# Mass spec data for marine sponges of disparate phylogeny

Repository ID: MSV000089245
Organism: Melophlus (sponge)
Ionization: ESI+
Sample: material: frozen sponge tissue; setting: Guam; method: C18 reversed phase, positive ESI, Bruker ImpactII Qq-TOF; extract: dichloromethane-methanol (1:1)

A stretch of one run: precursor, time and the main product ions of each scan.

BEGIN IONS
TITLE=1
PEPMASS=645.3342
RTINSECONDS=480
204.086 100
126.054 30
186.076 18
138.054 14
528.192 12
168.065 11
205.089 9
366.139 8
144.065 7
427.358 4
336.129 3
624.213 3
311.273 3
529.196 3
84.044 3
498.182 3
97.028 2
145.049 2
END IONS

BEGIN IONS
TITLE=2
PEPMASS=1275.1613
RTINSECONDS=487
204.086 100
498.183 23
528.193 22
336.129 13
366.140 8
186.076 8
205.090 8
126.054 7
168.065 7
624.214 6
529.197 6
138.055 5
499.186 4
594.204 4
660.237 4
630.225 4
1259.657 3
462.160 3
END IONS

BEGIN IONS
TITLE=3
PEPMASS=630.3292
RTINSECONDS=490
204.086 100
126.054 30
186.075 22
336.129 16
138.054 15
498.182 12
168.065 11
144.065 10
205.090 9
311.274 3
427.357 3
END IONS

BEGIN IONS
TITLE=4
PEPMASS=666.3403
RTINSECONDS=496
204.086 100
126.054 33
186.075 21
138.054 16
570.203 15
168.065 12
408.150 11
205.089 9
144.065 6
127.038 4
311.273 4
427.356 4
336.128 3
187.060 3
504.171 3
664.311 3
571.206 3
187.079 3
END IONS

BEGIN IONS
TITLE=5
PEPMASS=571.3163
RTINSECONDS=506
204.086 100
126.054 38
366.139 28
186.075 27
138.054 25
569.335 23
168.065 15
144.065 11
184.089 10
205.089 9
377.224 7
367.143 6
498.179 5
84.044 5
102.054 5
462.162 5
525.345 4
139.032 4
END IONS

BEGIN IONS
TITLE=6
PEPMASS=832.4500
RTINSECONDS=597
247.080 100
437.340 35
127.038 22
229.069 21
455.351 18
229.194 15
187.059 11
248.083 11
723.394 10
438.343 10
783.416 9
712.410 9
179.106 9
169.048 9
419.330 8
537.341 8
137.095 7
109.027 7
END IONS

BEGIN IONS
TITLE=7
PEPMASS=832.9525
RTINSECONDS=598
247.080 100
437.340 32
127.038 22
229.070 19
455.351 17
229.194 13
187.059 12
248.084 11
179.106 11
723.394 10
783.416 10
169.048 10
419.330 9
438.344 9
712.912 8
189.163 8
712.411 7
137.095 7
END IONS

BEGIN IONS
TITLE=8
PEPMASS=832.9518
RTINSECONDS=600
247.080 100
437.341 33
127.038 21
229.070 19
455.351 17
229.194 12
187.059 12
723.395 11
179.105 10
438.344 10
783.416 9
169.049 9
248.084 8
419.330 8
712.410 8
712.913 8
189.163 7
137.095 7
END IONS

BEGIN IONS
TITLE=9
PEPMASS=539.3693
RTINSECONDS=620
479.349 100
539.369 34
480.352 29
481.356 4
537.339 3
END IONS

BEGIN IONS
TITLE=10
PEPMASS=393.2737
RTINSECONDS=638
393.274 100
140.070 26
126.054 14
166.085 14
128.070 7
152.070 7
END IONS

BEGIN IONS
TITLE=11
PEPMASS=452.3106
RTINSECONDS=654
349.248 100
452.311 71
350.251 20
321.253 12
331.236 7
179.080 4
END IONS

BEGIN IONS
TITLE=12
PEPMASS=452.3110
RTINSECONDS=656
349.247 100
452.311 82
350.251 21
321.253 12
331.238 7
179.080 5
139.049 4
END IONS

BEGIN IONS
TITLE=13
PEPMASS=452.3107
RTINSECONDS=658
349.247 100
452.311 74
350.251 25
321.252 15
331.236 9
179.080 4
END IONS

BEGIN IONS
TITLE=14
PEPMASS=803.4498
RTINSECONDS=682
247.081 100
127.038 29
205.070 25
437.342 20
229.070 20
683.408 18
381.276 18
421.346 16
187.059 15
683.910 14
169.049 13
725.411 13
248.084 13
665.389 11
684.408 11
419.330 11
455.352 9
229.194 9
END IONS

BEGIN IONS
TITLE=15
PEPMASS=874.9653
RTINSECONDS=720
247.081 100
229.070 23
127.038 21
437.340 20
419.330 17
297.221 13
187.059 11
169.049 10
248.084 10
289.091 7
705.385 6
683.416 6
109.028 6
103.038 5
438.345 5
420.334 5
765.406 5
159.116 5
END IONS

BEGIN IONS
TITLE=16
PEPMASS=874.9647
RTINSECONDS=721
247.080 100
229.070 22
127.038 19
419.330 16
437.340 12
297.221 12
169.049 11
248.084 10
187.060 9
184.073 7
109.028 6
683.417 5
289.092 5
159.116 5
420.333 5
103.038 5
135.115 4
765.407 4
END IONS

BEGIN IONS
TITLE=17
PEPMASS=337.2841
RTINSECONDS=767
154.049 100
322.237 51
172.060 39
128.070 33
126.054 21
182.081 16
337.284 16
140.070 15
304.226 12
320.221 12
97.028 8
170.081 7
152.070 6
144.065 5
164.070 4
113.023 4
84.045 3
95.086 3
END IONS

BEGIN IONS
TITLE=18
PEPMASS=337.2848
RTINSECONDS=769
154.049 100
322.237 54
172.060 42
128.070 32
126.054 17
337.285 17
182.081 15
140.070 14
304.227 12
320.222 7
97.028 7
152.070 6
170.081 6
113.023 3
323.240 3
123.044 3
95.085 3
164.070 3
END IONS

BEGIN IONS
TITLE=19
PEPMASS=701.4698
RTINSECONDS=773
362.230 100
363.234 22
344.220 19
247.081 10
184.073 10
360.214 6
364.242 4
316.224 4
127.039 4
345.224 3
END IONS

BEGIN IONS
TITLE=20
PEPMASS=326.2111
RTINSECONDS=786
324.253 100
326.214 19
154.050 18
308.222 18
140.070 15
166.086 10
126.055 9
172.060 8
128.070 7
95.085 4
152.070 3
109.101 3
309.225 3
114.055 3
81.070 2
138.055 2
124.075 2
97.028 2
END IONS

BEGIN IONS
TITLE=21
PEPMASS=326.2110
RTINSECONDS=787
324.254 100
154.049 26
140.070 20
126.055 14
308.222 14
166.086 12
172.060 9
128.070 8
152.070 5
109.101 4
81.070 4
309.226 4
95.086 4
110.060 3
114.054 3
97.028 3
138.091 3
154.086 2
END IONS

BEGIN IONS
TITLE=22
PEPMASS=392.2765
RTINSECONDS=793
392.277 100
390.262 30
375.305 13
END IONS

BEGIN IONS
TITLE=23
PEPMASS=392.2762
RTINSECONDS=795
392.277 100
390.262 35
375.305 11
376.305 6
END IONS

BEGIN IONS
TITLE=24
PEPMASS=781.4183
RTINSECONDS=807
370.295 100
412.131 33
410.132 33
371.299 23
128.070 13
154.049 11
161.132 11
312.196 9
411.136 7
413.134 7
182.081 6
172.060 5
352.285 4
170.081 4
184.072 4
372.301 3
330.206 3
119.085 3
END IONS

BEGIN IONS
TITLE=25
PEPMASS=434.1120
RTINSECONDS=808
434.113 100
432.115 87
352.188 54
353.192 10
140.070 5
166.086 4
128.070 3
END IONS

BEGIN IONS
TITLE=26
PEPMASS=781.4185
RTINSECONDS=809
370.295 100
412.131 26
410.133 26
371.298 23
128.070 9
154.049 8
161.132 8
411.136 6
312.196 6
413.134 6
182.081 5
352.285 3
372.301 3
172.060 3
184.073 3
170.081 3
380.278 2
330.206 2
END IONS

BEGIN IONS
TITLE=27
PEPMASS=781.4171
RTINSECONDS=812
370.295 100
371.299 23
412.131 21
410.133 20
128.070 8
161.132 7
154.049 7
312.196 5
411.136 5
413.134 4
182.080 3
372.302 3
172.060 2
170.081 2
184.073 2
END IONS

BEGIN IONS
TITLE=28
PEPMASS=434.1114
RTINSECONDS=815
434.113 100
432.114 83
352.188 50
353.192 12
140.071 2
END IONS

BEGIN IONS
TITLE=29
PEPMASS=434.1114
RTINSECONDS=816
434.112 100
432.114 85
352.188 53
353.191 11
140.070 3
126.054 3
END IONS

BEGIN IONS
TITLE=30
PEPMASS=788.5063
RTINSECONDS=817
184.073 100
788.508 21
376.246 12
434.113 7
185.076 5
377.250 3
125.000 2
352.187 2
432.114 2
END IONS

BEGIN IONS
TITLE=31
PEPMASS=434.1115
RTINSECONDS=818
434.113 100
432.115 86
352.188 44
353.192 11
140.070 4
126.054 3
END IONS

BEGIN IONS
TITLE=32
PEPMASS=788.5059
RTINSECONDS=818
184.073 100
788.508 20
376.246 11
434.113 7
185.076 5
124.999 3
378.262 2
377.250 2
86.096 2
END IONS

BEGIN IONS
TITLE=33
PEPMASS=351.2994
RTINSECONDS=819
154.049 100
172.060 40
336.253 39
128.070 31
126.054 14
334.238 14
140.070 13
182.081 11
351.301 10
140.034 7
170.080 6
318.242 5
97.029 5
114.055 4
152.070 4
109.101 4
95.086 4
155.053 4
END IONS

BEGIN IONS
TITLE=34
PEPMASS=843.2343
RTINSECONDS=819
432.115 100
434.113 94
352.188 48
433.117 23
435.116 19
184.073 15
353.191 9
437.338 5
436.269 5
370.186 3
161.132 3
843.227 2
436.121 2
END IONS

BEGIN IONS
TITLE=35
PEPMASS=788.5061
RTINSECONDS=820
184.073 100
378.261 21
788.508 19
376.246 10
434.113 9
185.076 5
379.265 5
352.189 3
374.230 3
86.097 3
124.999 2
432.114 2
377.250 2
435.116 2
END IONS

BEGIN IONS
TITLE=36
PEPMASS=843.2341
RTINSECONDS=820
432.114 100
434.113 93
352.187 51
433.118 22
184.073 19
435.116 17
353.191 10
437.336 8
436.268 6
370.186 3
843.227 3
161.132 3
436.119 2
END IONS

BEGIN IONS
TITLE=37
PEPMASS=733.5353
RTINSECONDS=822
378.261 100
184.073 30
379.265 23
380.268 3
END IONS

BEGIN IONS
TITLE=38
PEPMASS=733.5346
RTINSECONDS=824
378.261 100
184.073 35
379.265 23
380.270 4
185.076 2
END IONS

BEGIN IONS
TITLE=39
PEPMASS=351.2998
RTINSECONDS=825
154.049 100
336.253 48
172.060 40
128.070 26
126.054 14
140.070 13
351.301 9
182.081 7
334.237 6
152.070 5
318.243 5
97.028 4
170.081 4
113.023 4
337.256 3
114.055 3
140.033 3
155.053 3
END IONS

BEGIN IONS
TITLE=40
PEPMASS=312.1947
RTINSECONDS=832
310.238 100
126.055 13
312.196 13
140.070 8
152.071 6
166.085 5
81.069 4
END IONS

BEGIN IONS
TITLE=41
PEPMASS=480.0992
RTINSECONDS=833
480.100 100
352.188 24
126.091 6
378.300 5
154.085 4
353.190 4
477.367 3
END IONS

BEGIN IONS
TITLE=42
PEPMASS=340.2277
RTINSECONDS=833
154.049 100
322.237 65
172.060 40
128.070 30
338.269 18
126.055 15
140.070 14
323.241 13
182.081 10
304.227 9
338.232 8
155.052 7
97.028 5
140.034 5
113.023 4
170.080 4
152.070 3
173.063 3
END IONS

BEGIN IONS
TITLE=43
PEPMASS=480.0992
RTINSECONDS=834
480.101 100
352.189 21
353.192 5
126.092 3
378.301 3
477.368 2
END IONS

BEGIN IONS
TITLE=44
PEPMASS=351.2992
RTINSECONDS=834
154.049 100
336.253 59
172.060 41
351.300 23
128.070 22
126.054 15
140.033 13
140.070 12
182.080 8
152.070 5
318.243 4
97.028 4
113.023 4
334.238 4
170.081 4
337.257 4
114.055 3
155.053 3
END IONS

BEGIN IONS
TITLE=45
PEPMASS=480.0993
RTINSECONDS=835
480.101 100
352.189 24
353.193 4
END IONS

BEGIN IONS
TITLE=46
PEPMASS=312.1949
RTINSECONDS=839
310.237 100
166.086 14
140.070 12
109.101 6
95.085 4
128.070 4
312.196 4
110.060 2
167.089 2
END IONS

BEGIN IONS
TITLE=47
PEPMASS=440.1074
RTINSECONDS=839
85.028 100
437.338 20
438.282 15
154.049 15
144.101 14
126.055 12
END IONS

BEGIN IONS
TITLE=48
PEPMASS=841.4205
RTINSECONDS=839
384.311 100
458.119 85
385.314 23
459.122 20
128.070 18
312.196 17
161.132 17
154.049 15
184.073 11
182.081 10
440.240 9
172.060 6
330.206 5
170.080 5
366.300 5
185.132 4
424.267 4
140.069 3
END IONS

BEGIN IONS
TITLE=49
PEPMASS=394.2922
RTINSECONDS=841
394.293 100
378.301 3
END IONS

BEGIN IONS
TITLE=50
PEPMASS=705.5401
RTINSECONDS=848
384.311 100
322.237 58
385.314 22
323.241 12
184.073 9
154.049 8
128.070 6
172.060 4
386.317 3
304.227 3
366.300 2
END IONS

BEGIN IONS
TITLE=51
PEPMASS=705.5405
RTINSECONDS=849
384.311 100
322.238 54
385.315 23
184.073 13
323.241 11
154.050 8
128.071 5
172.060 3
304.228 3
386.317 3
366.300 3
END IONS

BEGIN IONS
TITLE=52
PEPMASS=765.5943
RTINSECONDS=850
394.293 100
184.073 69
395.296 23
384.311 14
707.415 11
330.337 7
247.080 7
762.632 6
446.130 5
344.220 5
185.075 5
396.299 4
708.419 4
168.077 3
392.277 3
763.632 3
86.096 3
127.038 3
END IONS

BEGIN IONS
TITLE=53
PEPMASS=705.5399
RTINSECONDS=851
384.310 100
322.237 58
385.314 22
184.073 22
323.241 11
154.050 8
128.070 6
386.317 4
172.060 3
304.227 3
366.300 3
END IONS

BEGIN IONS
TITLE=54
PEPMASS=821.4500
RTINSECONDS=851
384.311 100
438.146 26
436.148 26
385.314 23
184.073 12
128.070 9
154.050 8
437.151 7
439.150 6
187.148 6
182.081 5
338.211 4
388.246 4
386.317 4
172.060 3
366.300 3
394.292 3
436.305 3
END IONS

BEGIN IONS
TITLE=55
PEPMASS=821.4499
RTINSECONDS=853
384.311 100
438.146 46
436.148 45
385.314 25
128.070 16
154.049 16
184.073 14
437.152 11
436.304 11
439.150 11
187.148 8
182.081 8
338.212 7
172.060 6
366.300 6
170.081 5
388.246 4
192.101 4
END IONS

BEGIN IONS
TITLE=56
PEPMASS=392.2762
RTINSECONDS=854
392.277 100
END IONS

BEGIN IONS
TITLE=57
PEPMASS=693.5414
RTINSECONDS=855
384.311 100
310.238 93
385.314 23
311.241 18
184.073 16
366.301 8
412.147 5
414.146 5
306.279 4
128.070 4
386.317 3
344.220 3
154.050 2
END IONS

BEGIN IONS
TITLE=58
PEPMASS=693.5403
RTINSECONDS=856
384.311 100
310.238 70
385.315 23
184.073 15
311.241 13
366.301 6
344.219 4
412.149 3
306.279 3
128.070 3
386.318 3
414.147 3
376.246 2
374.230 2
154.049 2
END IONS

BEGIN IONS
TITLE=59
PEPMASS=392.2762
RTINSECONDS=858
392.277 100
104.071 1
END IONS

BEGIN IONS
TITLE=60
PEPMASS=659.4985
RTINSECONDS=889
324.253 100
336.253 33
325.257 20
337.257 7
128.070 3
326.260 2
140.034 2
318.243 2
154.050 2
END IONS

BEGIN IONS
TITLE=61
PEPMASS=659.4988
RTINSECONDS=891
324.253 100
336.253 60
325.257 21
337.257 13
154.050 7
128.070 6
318.243 3
326.260 2
172.060 2
END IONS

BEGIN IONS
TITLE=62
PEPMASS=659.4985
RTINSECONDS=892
324.253 100
336.253 83
325.256 21
337.256 17
154.049 11
128.070 8
172.060 3
318.243 3
326.259 2
182.081 2
338.260 2
END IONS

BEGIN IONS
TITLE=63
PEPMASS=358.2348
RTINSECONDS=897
358.235 100
104.071 64
356.315 6
154.050 4
END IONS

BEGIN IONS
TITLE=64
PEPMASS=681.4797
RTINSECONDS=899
358.236 100
346.236 93
359.239 22
347.238 18
104.071 14
356.316 13
324.255 5
523.473 4
184.074 4
357.319 3
360.242 3
678.508 2
348.244 2
678.540 2
END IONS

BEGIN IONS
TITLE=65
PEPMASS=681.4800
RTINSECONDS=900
358.235 100
346.235 95
359.238 21
347.238 19
104.070 11
356.316 10
324.253 6
184.073 6
523.472 5
357.319 3
348.243 3
360.243 2
524.476 2
678.511 2
END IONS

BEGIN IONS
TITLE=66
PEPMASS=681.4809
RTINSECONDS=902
358.235 100
346.235 98
359.239 22
347.238 18
104.071 8
356.317 7
523.471 5
184.074 5
324.253 4
360.243 3
678.506 3
524.476 3
678.544 2
357.319 2
348.243 2
END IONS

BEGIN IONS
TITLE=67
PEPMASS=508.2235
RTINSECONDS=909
118.086 100
508.225 13
506.227 12
119.088 6
91.054 3
131.085 2
105.070 2
117.069 2
93.070 2
END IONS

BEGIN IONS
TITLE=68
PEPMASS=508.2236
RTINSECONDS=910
118.086 100
508.225 14
506.227 13
119.089 6
91.054 3
131.085 3
END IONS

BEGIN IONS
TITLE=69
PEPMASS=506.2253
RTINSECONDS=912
118.086 100
506.226 15
119.088 7
91.054 4
93.070 3
131.085 3
105.070 2
117.070 2
END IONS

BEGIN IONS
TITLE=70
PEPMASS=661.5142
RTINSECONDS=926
338.269 100
324.253 27
339.272 22
336.253 6
325.257 6
340.275 2
END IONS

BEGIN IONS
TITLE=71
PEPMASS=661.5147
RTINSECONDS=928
338.269 100
324.253 26
339.273 21
325.257 5
336.254 5
340.276 3
140.071 2
END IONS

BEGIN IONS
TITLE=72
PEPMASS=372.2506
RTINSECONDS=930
372.251 100
104.070 19
146.117 8
370.330 4
END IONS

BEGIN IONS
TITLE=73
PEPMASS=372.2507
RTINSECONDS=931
372.251 100
104.071 13
146.118 6
154.049 5
86.097 4
END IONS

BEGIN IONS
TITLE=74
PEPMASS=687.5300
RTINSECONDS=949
338.269 100
350.269 64
339.272 21
351.272 15
128.070 9
154.050 7
332.259 4
340.275 3
172.060 2
182.081 2
END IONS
